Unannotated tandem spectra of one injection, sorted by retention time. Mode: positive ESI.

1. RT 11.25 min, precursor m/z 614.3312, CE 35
peak 597.415 / 50
peak 595.923 / 75
peak 593.755 / 20
peak 571.102 / 100
peak 568.068 / 49
peak 553.506 / 26
peak 358.991 / 10

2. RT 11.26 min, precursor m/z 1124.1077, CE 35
peak 1106.773 / 64
peak 992.303 / 100
peak 991.301 / 51
peak 990.219 / 44
peak 891.026 / 24
peak 880.224 / 34
peak 879.124 / 73
peak 859.451 / 23
peak 778.054 / 42
peak 666.875 / 43

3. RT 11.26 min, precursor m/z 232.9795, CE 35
peak 218.017 / 13
peak 209.793 / 21
peak 191.823 / 100

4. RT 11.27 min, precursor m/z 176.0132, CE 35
peak 158.993 / 5
peak 157.978 / 100
peak 155.179 / 5
peak 153.011 / 8
peak 148.109 / 6
peak 135.027 / 74
peak 132.886 / 11
peak 129.927 / 16

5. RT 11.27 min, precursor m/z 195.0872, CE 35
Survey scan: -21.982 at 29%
peak 176.955 / 27
peak 151.102 / 8
peak 138.096 / 100
peak 133.098 / 12
peak 89.058 / 8

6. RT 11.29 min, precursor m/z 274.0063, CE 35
peak 256.245 / 79
peak 244.729 / 12
peak 233.197 / 100
peak 227.863 / 25
peak 215.023 / 18
peak 214.127 / 16
peak 213.193 / 17
peak 175.054 / 19
peak 149.169 / 19
peak 108.945 / 29

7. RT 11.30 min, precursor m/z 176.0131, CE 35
peak 157.978 / 100
peak 152.956 / 4
peak 134.988 / 62
peak 130.022 / 9

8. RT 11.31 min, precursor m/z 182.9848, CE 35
peak 141.850 / 100

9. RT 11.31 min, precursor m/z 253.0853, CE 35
peak 238.001 / 20
peak 234.974 / 100
peak 232.267 / 25
peak 212.055 / 38
peak 207.212 / 11
peak 197.226 / 12
peak 176.930 / 20
peak 174.885 / 15
peak 151.062 / 34
peak 99.040 / 9

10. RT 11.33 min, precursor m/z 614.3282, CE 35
peak 596.920 / 91
peak 596.034 / 100
peak 573.160 / 89
peak 570.157 / 21
peak 557.105 / 26
peak 535.941 / 33
peak 526.413 / 48
peak 479.057 / 36
peak 462.079 / 33
peak 269.269 / 40

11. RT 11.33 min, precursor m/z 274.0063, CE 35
peak 264.844 / 12
peak 256.917 / 40
peak 255.959 / 100
peak 255.176 / 30
peak 251.033 / 12
peak 232.796 / 100
peak 228.191 / 30
peak 203.189 / 18
peak 172.148 / 35
peak 119.111 / 26

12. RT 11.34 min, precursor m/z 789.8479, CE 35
peak 774.400 / 14
peak 772.936 / 37
peak 771.758 / 100
peak 764.795 / 15
peak 751.891 / 23
peak 746.549 / 24
peak 744.572 / 25
peak 702.790 / 46
peak 674.785 / 42
peak 655.275 / 14

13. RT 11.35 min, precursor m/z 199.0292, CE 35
peak 157.932 / 100
peak 121.026 / 38
peak 110.963 / 50
peak 107.013 / 32
peak 97.023 / 48
peak 94.963 / 27
peak 92.968 / 20
peak 83.002 / 55
peak 81.033 / 27
peak 69.066 / 29

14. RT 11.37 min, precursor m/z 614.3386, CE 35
peak 597.984 / 41
peak 596.687 / 44
peak 595.811 / 100
peak 577.934 / 24
peak 577.012 / 39
peak 572.821 / 13
peak 569.784 / 21
peak 567.995 / 36
peak 560.173 / 12
peak 548.695 / 22

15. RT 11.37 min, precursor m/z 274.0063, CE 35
peak 256.905 / 5
peak 256.058 / 42
peak 250.932 / 6
peak 244.292 / 5
peak 233.016 / 100
peak 232.284 / 6
peak 213.219 / 5
peak 191.010 / 7
peak 175.042 / 5
peak 147.127 / 8

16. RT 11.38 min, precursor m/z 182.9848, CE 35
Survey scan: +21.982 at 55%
peak 141.899 / 100

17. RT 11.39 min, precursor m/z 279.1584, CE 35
peak 261.186 / 60
peak 251.964 / 9
peak 251.076 / 9
peak 238.037 / 56
peak 235.007 / 16
peak 204.961 / 100
peak 204.225 / 24
peak 201.068 / 10
peak 167.032 / 34
peak 149.097 / 59

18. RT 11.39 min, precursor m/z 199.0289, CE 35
peak 157.933 / 100
peak 121.061 / 29
peak 110.995 / 46
peak 107.044 / 32
peak 97.061 / 57
peak 94.983 / 33
peak 93.047 / 28
peak 82.942 / 57
peak 81.041 / 38
peak 68.978 / 29

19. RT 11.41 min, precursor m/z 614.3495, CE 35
peak 596.662 / 18
peak 595.979 / 51
peak 593.334 / 17
peak 585.778 / 44
peak 578.206 / 100
peak 540.962 / 50
peak 478.828 / 18
peak 470.128 / 31
peak 357.204 / 40
peak 260.868 / 31

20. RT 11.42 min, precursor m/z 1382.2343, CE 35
peak 1366.463 / 100

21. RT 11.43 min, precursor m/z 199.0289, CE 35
peak 158.010 / 100
peak 121.081 / 32
peak 111.085 / 69
peak 107.030 / 29
peak 97.036 / 64
peak 95.078 / 37
peak 92.979 / 26
peak 82.956 / 74
peak 81.015 / 27
peak 69.022 / 32

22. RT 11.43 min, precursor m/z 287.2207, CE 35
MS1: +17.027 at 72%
peak 270.088 / 12
peak 269.080 / 100
peak 255.924 / 8
peak 229.115 / 9
peak 225.003 / 19
peak 222.942 / 11
peak 206.842 / 15
peak 198.973 / 8
peak 186.940 / 9
peak 172.001 / 9

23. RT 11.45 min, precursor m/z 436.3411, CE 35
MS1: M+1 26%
peak 418.028 / 7
peak 390.992 / 100
peak 149.133 / 5

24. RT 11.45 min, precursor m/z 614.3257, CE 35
peak 596.713 / 70
peak 590.171 / 21
peak 585.924 / 37
peak 572.579 / 20
peak 570.653 / 50
peak 569.940 / 81
peak 567.867 / 24
peak 567.042 / 100
peak 554.853 / 57
peak 491.945 / 12

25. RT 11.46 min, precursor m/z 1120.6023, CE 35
peak 1103.235 / 50
peak 990.274 / 86
peak 653.929 / 71
peak 646.274 / 84
peak 443.239 / 100

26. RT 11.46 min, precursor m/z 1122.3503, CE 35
peak 991.152 / 18
peak 990.084 / 100
peak 891.062 / 12
peak 890.080 / 36
peak 878.068 / 23
peak 857.973 / 8
peak 790.269 / 6
peak 778.059 / 30
peak 766.056 / 10
peak 555.185 / 7

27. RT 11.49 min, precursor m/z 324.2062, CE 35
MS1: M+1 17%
peak 268.150 / 100

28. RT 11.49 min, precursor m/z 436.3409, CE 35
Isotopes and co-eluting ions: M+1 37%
peak 419.160 / 8
peak 417.964 / 12
peak 395.026 / 8
peak 391.187 / 100
peak 330.872 / 5

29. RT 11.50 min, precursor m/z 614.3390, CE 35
peak 606.367 / 34
peak 599.137 / 14
peak 597.166 / 100
peak 596.016 / 55
peak 578.336 / 27
peak 572.827 / 54
peak 554.776 / 19
peak 525.920 / 33
peak 483.167 / 25
peak 327.370 / 15

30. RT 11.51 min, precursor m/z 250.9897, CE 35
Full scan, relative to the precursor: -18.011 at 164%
peak 235.120 / 17
peak 233.111 / 100
peak 222.972 / 14
peak 210.007 / 49
peak 208.966 / 14
peak 204.987 / 10
peak 195.141 / 8
peak 174.970 / 37
peak 135.943 / 12
peak 116.912 / 14

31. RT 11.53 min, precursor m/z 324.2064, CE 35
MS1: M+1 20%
peak 268.176 / 100

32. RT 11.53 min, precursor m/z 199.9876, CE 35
peak 182.011 / 6
peak 158.887 / 100

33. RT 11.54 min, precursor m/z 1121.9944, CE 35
peak 991.341 / 13
peak 990.125 / 100
peak 890.123 / 37
peak 879.074 / 10
peak 878.135 / 20
peak 790.011 / 9
peak 778.161 / 9
peak 765.651 / 7
peak 678.427 / 7
peak 666.230 / 8

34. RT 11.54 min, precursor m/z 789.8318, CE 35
peak 773.565 / 53
peak 772.766 / 100
peak 746.727 / 28
peak 743.865 / 18
peak 730.722 / 79

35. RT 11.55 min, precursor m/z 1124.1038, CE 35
peak 1095.591 / 35
peak 992.917 / 20
peak 747.427 / 84
peak 647.466 / 100

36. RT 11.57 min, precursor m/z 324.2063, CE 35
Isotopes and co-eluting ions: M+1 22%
peak 268.180 / 100

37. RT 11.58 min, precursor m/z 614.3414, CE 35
peak 596.606 / 100
peak 593.656 / 43
peak 591.776 / 25
peak 584.232 / 28
peak 577.303 / 48
peak 569.687 / 21
peak 567.806 / 62
peak 560.957 / 64
peak 536.782 / 15
peak 496.998 / 23

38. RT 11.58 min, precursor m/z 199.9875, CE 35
peak 182.082 / 7
peak 158.917 / 100

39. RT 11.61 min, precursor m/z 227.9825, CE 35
peak 186.982 / 100

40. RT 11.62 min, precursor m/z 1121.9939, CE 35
peak 991.247 / 16
peak 990.113 / 100
peak 890.115 / 32
peak 878.125 / 15
peak 790.283 / 7
peak 779.108 / 7
peak 778.129 / 15
peak 767.061 / 6
peak 766.004 / 5
peak 678.166 / 9

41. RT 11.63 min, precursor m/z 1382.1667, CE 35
peak 1363.598 / 100

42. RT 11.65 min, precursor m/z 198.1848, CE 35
peak 180.048 / 82
peak 156.983 / 56
peak 121.114 / 53
peak 107.044 / 67
peak 97.079 / 100
peak 95.050 / 50
peak 93.015 / 57
peak 82.956 / 81
peak 81.054 / 59
peak 69.010 / 53

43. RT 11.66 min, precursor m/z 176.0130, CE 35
peak 158.037 / 100
peak 152.904 / 12
peak 147.909 / 12
peak 135.000 / 83
peak 129.866 / 7

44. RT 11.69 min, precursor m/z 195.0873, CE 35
peak 177.054 / 28
peak 153.917 / 5
peak 151.106 / 7
peak 137.986 / 100
peak 133.101 / 13
peak 89.048 / 9

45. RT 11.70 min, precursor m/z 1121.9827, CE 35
peak 991.050 / 11
peak 990.141 / 100
peak 890.737 / 10
peak 890.060 / 36
peak 878.103 / 34
peak 858.115 / 5
peak 790.116 / 10
peak 778.232 / 26
peak 766.100 / 9
peak 520.141 / 6

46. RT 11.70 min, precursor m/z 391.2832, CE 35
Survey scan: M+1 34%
peak 374.722 / 30
peak 373.836 / 44
peak 354.775 / 11
peak 350.884 / 43
peak 345.920 / 23
peak 302.894 / 28
peak 280.075 / 62
peak 166.815 / 32
peak 150.081 / 96
peak 149.020 / 100

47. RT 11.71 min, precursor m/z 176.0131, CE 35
peak 157.991 / 100
peak 152.874 / 15
peak 136.867 / 4
peak 134.968 / 72
peak 129.958 / 10

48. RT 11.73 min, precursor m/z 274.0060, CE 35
peak 256.069 / 67
peak 255.227 / 69
peak 232.922 / 100
peak 231.128 / 25
peak 228.246 / 13
peak 227.186 / 17
peak 215.239 / 26
peak 213.184 / 16
peak 212.066 / 12
peak 148.822 / 21

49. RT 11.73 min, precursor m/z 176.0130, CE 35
peak 157.994 / 100
peak 152.899 / 11
peak 148.056 / 7
peak 134.926 / 57
peak 133.030 / 6
peak 129.961 / 16

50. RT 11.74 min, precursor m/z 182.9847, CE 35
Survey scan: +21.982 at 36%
peak 141.864 / 100

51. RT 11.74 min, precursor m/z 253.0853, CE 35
peak 235.037 / 100
peak 225.172 / 35
peak 217.089 / 11
peak 211.990 / 34
peak 207.188 / 17
peak 197.024 / 51
peak 195.247 / 11
peak 177.002 / 11
peak 174.866 / 21
peak 150.989 / 46

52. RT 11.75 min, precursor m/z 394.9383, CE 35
peak 383.678 / 26
peak 382.952 / 38
peak 376.435 / 100
peak 367.097 / 49
peak 363.356 / 41
peak 338.937 / 58
peak 334.168 / 46
peak 304.816 / 24
peak 293.111 / 30
peak 268.314 / 44

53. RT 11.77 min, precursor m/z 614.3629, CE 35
peak 605.114 / 31
peak 597.790 / 27
peak 596.887 / 39
peak 594.040 / 21
peak 579.246 / 26
peak 573.007 / 100
peak 568.039 / 47
peak 550.013 / 37
peak 509.533 / 20
peak 508.341 / 20

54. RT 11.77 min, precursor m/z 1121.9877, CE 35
peak 991.240 / 27
peak 990.079 / 100
peak 970.197 / 5
peak 891.188 / 7
peak 890.293 / 26
peak 879.115 / 5
peak 878.254 / 22
peak 778.108 / 11
peak 678.183 / 8
peak 666.144 / 6

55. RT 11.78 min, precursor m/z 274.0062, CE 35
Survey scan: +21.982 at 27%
peak 264.754 / 9
peak 256.114 / 100
peak 246.279 / 9
peak 245.281 / 40
peak 233.021 / 91
peak 228.854 / 11
peak 228.014 / 21
peak 193.851 / 13
peak 148.869 / 17
peak 130.060 / 18

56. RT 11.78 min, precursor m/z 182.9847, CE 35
peak 141.952 / 100

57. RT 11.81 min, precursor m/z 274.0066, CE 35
peak 256.050 / 47
peak 253.015 / 11
peak 250.814 / 20
peak 244.934 / 10
peak 232.957 / 100
peak 213.075 / 10
peak 203.211 / 16
peak 189.116 / 14
peak 149.138 / 11
peak 109.125 / 11

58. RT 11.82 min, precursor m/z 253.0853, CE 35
peak 238.125 / 7
peak 235.033 / 100
peak 224.978 / 20
peak 212.010 / 12
peak 208.834 / 7
peak 197.080 / 18
peak 176.991 / 6
peak 174.854 / 6
peak 151.066 / 38
peak 128.932 / 6

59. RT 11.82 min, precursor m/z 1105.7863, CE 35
peak 1087.448 / 55
peak 1059.728 / 33
peak 1050.891 / 45
peak 1044.370 / 100
peak 1017.235 / 41

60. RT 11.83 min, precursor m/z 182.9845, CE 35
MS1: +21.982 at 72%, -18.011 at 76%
peak 141.896 / 100

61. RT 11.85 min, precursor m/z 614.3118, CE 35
peak 598.819 / 30
peak 595.637 / 100
peak 591.004 / 42
peak 578.211 / 61
peak 570.740 / 25
peak 567.670 / 42
peak 553.009 / 26
peak 542.926 / 49
peak 514.835 / 29
peak 307.163 / 44

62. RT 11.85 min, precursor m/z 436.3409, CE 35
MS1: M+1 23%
peak 418.171 / 7
peak 394.692 / 4
peak 391.056 / 100

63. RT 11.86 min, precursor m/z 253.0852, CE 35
peak 238.223 / 13
peak 235.035 / 100
peak 225.226 / 30
peak 211.976 / 18
peak 211.196 / 14
peak 207.158 / 14
peak 197.158 / 32
peak 177.035 / 10
peak 174.903 / 12
peak 150.961 / 38

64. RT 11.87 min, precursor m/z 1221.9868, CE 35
peak 1091.349 / 7
peak 1090.158 / 100
peak 991.118 / 9
peak 990.161 / 45
peak 978.996 / 7
peak 978.077 / 12
peak 890.038 / 15
peak 878.315 / 11
peak 867.008 / 7
peak 778.284 / 8

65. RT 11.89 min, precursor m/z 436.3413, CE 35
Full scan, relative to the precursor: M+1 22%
peak 391.168 / 100
peak 390.420 / 16
peak 149.101 / 5

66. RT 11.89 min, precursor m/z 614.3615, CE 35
peak 605.568 / 20
peak 598.909 / 31
peak 597.112 / 100
peak 595.920 / 62
peak 576.916 / 20
peak 559.507 / 24
peak 533.646 / 24
peak 470.025 / 35
peak 380.193 / 20
peak 277.015 / 24

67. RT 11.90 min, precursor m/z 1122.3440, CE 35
peak 991.201 / 5
peak 990.232 / 100
peak 970.186 / 4
peak 890.068 / 45
peak 879.097 / 14
peak 878.066 / 29
peak 790.108 / 17
peak 779.125 / 4
peak 777.984 / 4
peak 677.959 / 4

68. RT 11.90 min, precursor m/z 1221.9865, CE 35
peak 1091.044 / 5
peak 1090.242 / 100
peak 990.043 / 43
peak 979.216 / 10
peak 978.008 / 14
peak 890.168 / 16
peak 878.145 / 20
peak 866.207 / 4
peak 778.222 / 13
peak 766.035 / 4

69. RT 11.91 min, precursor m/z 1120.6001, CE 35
peak 1102.632 / 61
peak 1084.565 / 60
peak 878.063 / 18
peak 789.796 / 100
peak 564.095 / 52

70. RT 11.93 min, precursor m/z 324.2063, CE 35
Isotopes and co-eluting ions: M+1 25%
peak 268.184 / 100

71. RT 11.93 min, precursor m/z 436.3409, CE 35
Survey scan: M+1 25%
peak 418.736 / 7
peak 418.078 / 5
peak 394.984 / 7
peak 391.165 / 100
peak 278.999 / 4
peak 148.966 / 7

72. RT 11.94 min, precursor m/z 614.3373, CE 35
peak 598.844 / 57
peak 597.644 / 70
peak 596.038 / 100
peak 591.797 / 61
peak 590.180 / 46
peak 557.771 / 74
peak 539.277 / 24
peak 535.135 / 35
peak 215.915 / 14

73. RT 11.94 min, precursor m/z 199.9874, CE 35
peak 181.995 / 6
peak 158.951 / 100

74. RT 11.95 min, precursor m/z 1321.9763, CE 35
peak 1190.124 / 100
peak 1170.156 / 16
peak 1090.136 / 72
peak 1078.243 / 22
peak 990.125 / 19
peak 978.225 / 43
peak 970.205 / 7
peak 878.085 / 9
peak 866.054 / 8
peak 778.372 / 12

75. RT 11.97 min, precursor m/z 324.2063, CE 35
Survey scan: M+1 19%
peak 268.205 / 100

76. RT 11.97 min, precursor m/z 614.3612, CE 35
peak 596.439 / 88
peak 595.537 / 60
peak 582.019 / 100
peak 571.022 / 72
peak 568.844 / 99
peak 567.513 / 65
peak 554.999 / 43
peak 468.028 / 37
peak 373.248 / 50
peak 264.800 / 55

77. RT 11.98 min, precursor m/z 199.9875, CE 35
peak 181.957 / 7
peak 158.865 / 100

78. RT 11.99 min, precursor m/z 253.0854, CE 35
peak 238.224 / 11
peak 234.984 / 100
peak 225.166 / 60
peak 212.063 / 34
peak 208.922 / 17
peak 207.022 / 11
peak 197.075 / 31
peak 176.897 / 11
peak 174.909 / 19
peak 151.047 / 77

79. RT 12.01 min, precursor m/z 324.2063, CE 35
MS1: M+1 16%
peak 268.146 / 100

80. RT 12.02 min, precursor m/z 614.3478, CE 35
peak 596.997 / 37
peak 595.948 / 100
peak 590.266 / 15
peak 579.151 / 21
peak 577.919 / 13
peak 573.052 / 20
peak 570.580 / 22
peak 567.509 / 27
peak 550.428 / 31
peak 220.029 / 13

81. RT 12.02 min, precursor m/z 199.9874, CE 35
peak 182.106 / 6
peak 158.967 / 100

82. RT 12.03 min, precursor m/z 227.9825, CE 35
peak 210.047 / 10
peak 186.872 / 100

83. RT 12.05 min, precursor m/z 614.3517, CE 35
peak 610.257 / 24
peak 597.051 / 19
peak 596.226 / 21
peak 595.601 / 27
peak 590.837 / 18
peak 586.851 / 56
peak 576.389 / 38
peak 572.938 / 31
peak 567.990 / 100
peak 547.935 / 19

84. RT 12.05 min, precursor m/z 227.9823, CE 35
peak 210.040 / 6
peak 186.869 / 100

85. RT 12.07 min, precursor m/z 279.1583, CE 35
peak 261.087 / 29
peak 237.940 / 28
peak 237.121 / 14
peak 236.112 / 7
peak 235.122 / 9
peak 233.070 / 10
peak 204.819 / 100
peak 201.136 / 10
peak 167.001 / 38
peak 148.988 / 35

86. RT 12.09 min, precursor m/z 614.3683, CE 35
peak 605.111 / 17
peak 596.994 / 48
peak 596.268 / 100
peak 570.859 / 67
peak 567.863 / 20
peak 541.124 / 42
peak 520.307 / 64
peak 369.372 / 11
peak 359.338 / 32
peak 265.137 / 12

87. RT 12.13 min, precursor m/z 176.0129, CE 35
peak 158.035 / 100
peak 152.994 / 15
peak 147.999 / 6
peak 134.929 / 81
peak 129.992 / 7

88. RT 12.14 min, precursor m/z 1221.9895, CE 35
peak 1090.968 / 4
peak 1090.118 / 100
peak 1070.341 / 4
peak 991.244 / 9
peak 990.168 / 35
peak 978.177 / 28
peak 890.223 / 11
peak 878.162 / 28
peak 778.133 / 12
peak 765.869 / 4

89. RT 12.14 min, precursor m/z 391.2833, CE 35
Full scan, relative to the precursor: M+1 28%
peak 374.460 / 33
peak 369.110 / 10
peak 365.147 / 13
peak 350.933 / 23
peak 302.944 / 9
peak 279.852 / 32
peak 260.250 / 8
peak 166.882 / 25
peak 150.019 / 76
peak 149.015 / 100

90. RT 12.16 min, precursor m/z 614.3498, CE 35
peak 605.629 / 52
peak 597.313 / 100
peak 596.711 / 68
peak 595.933 / 74
peak 592.222 / 50
peak 587.010 / 65
peak 578.380 / 81
peak 572.626 / 73
peak 570.282 / 46
peak 529.094 / 56

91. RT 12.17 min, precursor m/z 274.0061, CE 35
peak 257.969 / 13
peak 256.102 / 49
peak 255.285 / 60
peak 251.015 / 20
peak 232.978 / 100
peak 232.100 / 10
peak 229.002 / 9
peak 228.255 / 15
peak 149.079 / 7
peak 121.126 / 6

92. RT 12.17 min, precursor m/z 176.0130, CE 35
peak 157.898 / 100
peak 153.030 / 6
peak 148.022 / 5
peak 135.044 / 85
peak 129.939 / 8

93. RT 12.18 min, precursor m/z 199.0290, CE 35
peak 157.973 / 100
peak 121.091 / 36
peak 111.093 / 68
peak 107.002 / 36
peak 97.104 / 65
peak 95.043 / 36
peak 93.061 / 32
peak 83.037 / 64
peak 80.992 / 38
peak 69.072 / 37

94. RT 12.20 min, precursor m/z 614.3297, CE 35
peak 612.766 / 19
peak 599.945 / 17
peak 596.983 / 38
peak 596.055 / 100
peak 578.740 / 16
peak 576.948 / 46
peak 572.931 / 35
peak 559.097 / 19
peak 553.795 / 19
peak 526.088 / 19

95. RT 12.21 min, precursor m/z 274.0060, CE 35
peak 256.908 / 27
peak 255.965 / 70
peak 255.094 / 55
peak 245.763 / 21
peak 233.011 / 100
peak 228.026 / 22
peak 217.995 / 21
peak 217.223 / 15
peak 183.182 / 17
peak 160.812 / 13

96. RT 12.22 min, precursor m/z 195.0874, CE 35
peak 176.988 / 36
peak 151.014 / 7
peak 138.038 / 100
peak 133.062 / 14
peak 88.960 / 13

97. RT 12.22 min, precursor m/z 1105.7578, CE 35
peak 1087.563 / 100
peak 1045.789 / 79

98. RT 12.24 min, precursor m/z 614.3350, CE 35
peak 596.785 / 93
peak 595.995 / 34
peak 578.940 / 28
peak 577.534 / 54
peak 571.237 / 100
peak 568.894 / 75
peak 568.097 / 38
peak 558.984 / 75
peak 552.808 / 77
peak 356.173 / 40

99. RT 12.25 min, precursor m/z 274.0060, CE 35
peak 258.110 / 11
peak 255.937 / 100
peak 250.856 / 23
peak 246.831 / 9
peak 246.079 / 11
peak 232.986 / 70
peak 230.243 / 21
peak 215.003 / 23
peak 203.064 / 9
peak 132.975 / 21

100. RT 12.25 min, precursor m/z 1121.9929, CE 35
peak 991.305 / 16
peak 990.193 / 100
peak 890.162 / 38
peak 879.006 / 9
peak 878.078 / 35
peak 866.216 / 4
peak 790.326 / 4
peak 778.047 / 12
peak 655.257 / 5

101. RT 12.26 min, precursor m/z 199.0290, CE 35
peak 157.900 / 100
peak 121.056 / 46
peak 114.083 / 25
peak 111.085 / 54
peak 106.990 / 31
peak 96.995 / 59
peak 93.061 / 26
peak 83.005 / 71
peak 81.008 / 26
peak 69.042 / 38

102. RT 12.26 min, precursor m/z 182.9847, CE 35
peak 141.868 / 100

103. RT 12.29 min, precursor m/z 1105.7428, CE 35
peak 1037.129 / 100

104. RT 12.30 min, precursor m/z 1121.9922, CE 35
peak 991.169 / 14
peak 990.140 / 100
peak 891.310 / 7
peak 890.089 / 31
peak 878.955 / 4
peak 878.106 / 28
peak 778.037 / 25
peak 766.054 / 4

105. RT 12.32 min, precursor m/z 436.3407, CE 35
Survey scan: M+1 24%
peak 417.985 / 5
peak 395.026 / 15
peak 390.953 / 100
peak 149.046 / 8

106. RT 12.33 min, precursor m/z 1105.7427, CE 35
peak 1088.266 / 64
peak 1077.205 / 70
peak 1069.755 / 28
peak 1059.660 / 100
peak 1044.580 / 63

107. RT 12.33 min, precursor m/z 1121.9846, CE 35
peak 991.177 / 15
peak 990.082 / 100
peak 891.071 / 12
peak 889.995 / 37
peak 879.078 / 20
peak 878.128 / 35
peak 789.860 / 8
peak 778.182 / 15
peak 553.741 / 5

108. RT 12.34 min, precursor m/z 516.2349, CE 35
peak 497.780 / 89
peak 485.699 / 19
peak 481.256 / 15
peak 480.513 / 29
peak 479.165 / 33
peak 475.261 / 37
peak 451.911 / 16
peak 429.722 / 26
peak 428.314 / 100
peak 196.941 / 16

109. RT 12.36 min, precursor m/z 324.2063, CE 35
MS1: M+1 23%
peak 268.168 / 100

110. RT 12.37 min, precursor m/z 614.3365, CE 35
peak 596.825 / 65
peak 595.858 / 100
peak 589.670 / 36
peak 567.911 / 53
peak 525.288 / 42
peak 516.080 / 44
peak 486.799 / 32
peak 483.077 / 28
peak 378.937 / 23
peak 223.114 / 60

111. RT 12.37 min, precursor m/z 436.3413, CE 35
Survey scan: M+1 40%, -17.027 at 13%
peak 412.721 / 5
peak 390.956 / 100

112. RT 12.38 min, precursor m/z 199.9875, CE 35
peak 181.786 / 7
peak 158.956 / 100

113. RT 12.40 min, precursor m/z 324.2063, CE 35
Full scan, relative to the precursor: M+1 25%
peak 268.158 / 100

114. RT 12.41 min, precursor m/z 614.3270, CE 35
peak 586.377 / 100
peak 581.249 / 67
peak 578.048 / 59
peak 569.455 / 35
peak 555.038 / 54
peak 534.621 / 37
peak 525.875 / 66
peak 497.497 / 47
peak 287.855 / 47
peak 286.873 / 86

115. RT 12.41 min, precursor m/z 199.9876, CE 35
peak 181.967 / 7
peak 158.891 / 100

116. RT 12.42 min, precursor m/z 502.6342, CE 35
peak 485.040 / 100
peak 483.825 / 76
peak 467.423 / 38
peak 460.982 / 28
peak 456.299 / 39
peak 417.125 / 17
peak 378.981 / 46
peak 369.232 / 39
peak 367.054 / 19
peak 336.138 / 21

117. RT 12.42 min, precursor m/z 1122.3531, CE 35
peak 991.211 / 21
peak 990.156 / 100
peak 891.125 / 6
peak 890.140 / 37
peak 878.168 / 36
peak 858.014 / 5
peak 850.201 / 6
peak 790.256 / 19
peak 778.236 / 18
peak 766.173 / 5

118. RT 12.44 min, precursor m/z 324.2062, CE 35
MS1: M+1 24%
peak 268.167 / 100

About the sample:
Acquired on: LTQ-FT (Thermo Fisher Scientific)
Sample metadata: blank injection
Study: LC-MS analysis of parsley
Repository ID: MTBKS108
